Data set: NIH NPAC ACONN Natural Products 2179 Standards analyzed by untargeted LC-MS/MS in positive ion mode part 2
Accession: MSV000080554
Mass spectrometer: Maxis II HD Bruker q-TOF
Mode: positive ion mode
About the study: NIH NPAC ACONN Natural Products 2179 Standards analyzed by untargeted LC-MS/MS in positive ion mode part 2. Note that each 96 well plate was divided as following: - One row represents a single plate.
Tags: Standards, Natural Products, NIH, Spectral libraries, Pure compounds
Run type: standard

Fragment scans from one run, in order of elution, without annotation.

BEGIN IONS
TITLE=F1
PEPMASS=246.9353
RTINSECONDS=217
108.914 15
124.999 13
143.016 27
143.987 12
153.896 46
159.008 62
168.919 42
168.992 18
171.905 87
173.900 12
186.929 100
187.002 43
189.915 21
204.944 9
END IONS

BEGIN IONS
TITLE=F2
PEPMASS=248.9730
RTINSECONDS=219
74.930 15
92.900 14
137.923 12
140.996 12
161.005 15
168.930 11
170.914 14
170.959 10
171.911 11
173.903 78
188.925 100
191.914 18
199.040 10
207.981 10
END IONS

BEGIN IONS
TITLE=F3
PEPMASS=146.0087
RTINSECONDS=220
71.928 13
71.961 11
77.986 56
86.003 57
90.948 36
95.009 96
95.999 81
97.003 10
102.954 29
104.015 100
105.013 24
116.005 32
125.012 10
133.909 11
END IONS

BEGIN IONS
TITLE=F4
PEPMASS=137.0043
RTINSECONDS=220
77.944 7
77.987 26
86.003 16
86.953 5
86.991 62
87.022 6
87.999 5
90.003 6
91.104 6
95.009 100
95.999 74
97.003 15
104.015 56
116.005 12
END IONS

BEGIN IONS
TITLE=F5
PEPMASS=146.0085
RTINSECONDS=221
77.988 12
86.003 33
86.991 24
87.906 6
90.946 8
95.010 100
95.998 31
104.017 32
106.979 10
108.960 11
116.008 7
116.916 6
118.973 10
118.995 8
END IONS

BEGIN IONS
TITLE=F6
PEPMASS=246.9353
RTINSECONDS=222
90.903 26
99.002 12
108.911 9
124.084 11
126.925 18
143.982 27
153.896 64
159.006 29
168.920 37
168.992 32
171.906 73
186.929 100
187.001 42
189.916 30
END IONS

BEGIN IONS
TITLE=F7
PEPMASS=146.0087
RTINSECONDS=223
71.930 7
77.985 17
78.007 7
86.003 54
86.053 5
86.993 33
90.948 11
92.064 5
95.010 100
95.113 5
95.999 53
104.015 48
107.951 7
120.943 6
END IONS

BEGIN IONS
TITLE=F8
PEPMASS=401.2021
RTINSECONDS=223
130.079 19
143.087 32
145.102 23
158.074 69
164.082 14
165.054 15
166.064 28
167.073 19
173.097 93
180.078 16
181.087 41
195.103 75
201.092 100
233.118 48
END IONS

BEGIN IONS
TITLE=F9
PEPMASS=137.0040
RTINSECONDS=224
77.988 31
80.019 7
83.017 6
86.002 14
86.992 72
87.014 5
87.931 7
95.008 100
95.999 71
97.004 8
102.952 7
103.997 5
104.016 27
116.004 8
END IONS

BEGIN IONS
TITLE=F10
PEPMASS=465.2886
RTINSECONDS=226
130.974 1
154.988 1
235.130 3
253.036 1
253.142 35
254.143 2
305.295 1
376.260 1
465.285 100
END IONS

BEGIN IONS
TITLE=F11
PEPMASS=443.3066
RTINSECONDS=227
71.082 10
81.069 4
84.052 4
95.086 22
119.084 4
121.102 17
139.112 41
140.116 7
143.074 17
195.070 4
195.139 27
213.148 100
217.062 4
231.160 6
END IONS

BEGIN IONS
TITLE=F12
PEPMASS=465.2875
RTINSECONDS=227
95.086 2
107.988 2
179.075 2
194.130 2
205.043 3
233.099 2
235.130 4
249.116 2
253.141 41
254.146 9
261.040 2
369.136 3
374.829 2
465.284 100
END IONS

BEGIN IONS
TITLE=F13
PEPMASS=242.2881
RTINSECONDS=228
84.956 15
120.983 26
127.007 12
146.998 7
163.990 13
165.055 12
166.975 12
171.968 11
175.992 8
181.991 46
184.982 39
210.092 9
213.080 12
242.286 100
END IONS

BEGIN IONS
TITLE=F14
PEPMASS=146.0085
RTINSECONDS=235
86.004 30
86.973 14
86.992 17
87.101 9
87.899 7
88.971 8
94.986 7
95.009 100
95.999 27
96.074 8
104.013 40
107.004 11
112.027 9
118.922 7
END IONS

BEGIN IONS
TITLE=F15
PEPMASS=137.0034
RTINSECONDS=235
76.997 5
77.052 6
77.986 28
85.935 6
86.002 36
86.992 63
87.012 7
87.941 5
87.999 6
95.010 47
95.998 100
104.014 25
116.005 13
119.059 5
END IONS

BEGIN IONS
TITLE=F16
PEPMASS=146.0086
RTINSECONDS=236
72.938 28
74.933 11
76.997 11
77.988 52
86.003 27
86.992 89
94.992 34
95.009 100
96.001 36
104.017 24
108.960 13
116.006 11
116.909 12
134.924 20
END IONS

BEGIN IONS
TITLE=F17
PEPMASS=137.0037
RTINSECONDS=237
77.968 9
77.987 12
79.024 8
86.003 18
86.993 76
94.991 19
95.008 65
95.998 100
96.991 12
104.014 66
105.016 9
107.002 17
116.004 19
125.010 19
END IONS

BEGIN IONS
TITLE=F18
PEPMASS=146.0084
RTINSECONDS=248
70.957 11
71.927 10
77.988 33
86.003 37
88.964 19
95.008 100
95.999 37
97.003 20
104.014 85
134.921 9
134.978 11
END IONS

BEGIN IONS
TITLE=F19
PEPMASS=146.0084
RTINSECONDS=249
70.950 26
78.012 16
79.103 16
86.002 20
86.991 16
90.952 14
95.008 33
95.999 100
97.002 21
98.948 14
104.007 18
116.006 14
125.013 39
134.018 24
END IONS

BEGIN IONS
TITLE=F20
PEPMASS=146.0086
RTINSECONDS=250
85.902 16
85.997 18
86.992 44
87.997 11
95.009 100
96.001 62
97.005 14
99.004 13
99.954 14
104.013 24
116.004 12
116.969 13
119.002 14
134.923 8
END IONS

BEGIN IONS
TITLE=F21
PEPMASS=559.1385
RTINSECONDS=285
75.048 2
163.001 2
193.815 2
198.968 2
223.061 2
226.042 2
226.065 2
281.032 2
287.016 2
366.026 1
501.390 1
541.409 2
557.596 2
559.137 100
END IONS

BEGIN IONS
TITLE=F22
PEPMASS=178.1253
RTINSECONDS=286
87.951 8
91.055 100
92.905 6
101.009 11
102.950 9
119.048 20
120.079 5
120.961 6
132.956 8
153.956 10
178.125 36
END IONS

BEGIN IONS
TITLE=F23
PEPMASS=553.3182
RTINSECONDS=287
79.021 6
147.120 7
223.067 6
225.046 8
251.046 100
252.054 12
307.111 71
308.113 6
355.073 5
363.173 82
364.174 14
419.236 72
420.242 15
475.299 43
END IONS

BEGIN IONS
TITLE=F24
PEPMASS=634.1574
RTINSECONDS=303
169.050 1
172.963 1
179.109 1
183.068 1
227.040 2
284.811 1
301.061 1
302.067 1
359.062 2
362.032 2
384.746 1
452.177 1
631.407 2
634.152 100
END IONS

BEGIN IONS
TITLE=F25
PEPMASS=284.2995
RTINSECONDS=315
70.062 31
84.078 49
92.949 52
102.946 33
109.100 29
110.956 23
115.963 41
116.974 89
210.882 32
228.897 50
243.725 22
243.897 26
266.287 100
278.913 37
END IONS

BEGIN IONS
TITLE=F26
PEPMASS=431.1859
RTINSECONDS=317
134.070 2
213.009 1
369.089 1
374.112 3
399.114 1
399.191 1
401.090 1
401.132 8
402.132 1
415.073 2
415.150 38
416.152 10
417.141 2
431.180 100
END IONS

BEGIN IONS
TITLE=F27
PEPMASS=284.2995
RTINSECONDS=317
74.936 35
92.951 42
94.960 42
110.957 40
160.120 45
210.889 100
220.873 41
221.907 47
228.899 44
233.900 55
238.030 38
238.881 54
243.142 37
255.098 40
END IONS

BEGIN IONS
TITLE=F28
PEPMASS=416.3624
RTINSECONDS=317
71.085 3
79.020 100
81.068 5
93.073 3
97.099 4
111.080 3
114.092 3
121.100 4
149.131 3
212.202 4
303.304 4
321.317 13
338.342 54
339.348 8
END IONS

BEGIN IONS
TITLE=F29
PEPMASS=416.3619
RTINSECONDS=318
79.020 100
81.020 16
83.087 16
97.106 18
157.001 14
170.157 20
177.161 15
191.185 16
237.891 16
282.276 18
321.317 21
338.344 98
339.345 37
373.700 15
END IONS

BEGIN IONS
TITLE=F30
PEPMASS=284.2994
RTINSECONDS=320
84.081 12
92.948 7
98.092 4
99.098 2
110.959 3
115.965 2
116.976 7
168.939 2
233.896 2
238.251 2
251.915 2
261.900 4
266.285 11
284.297 100
END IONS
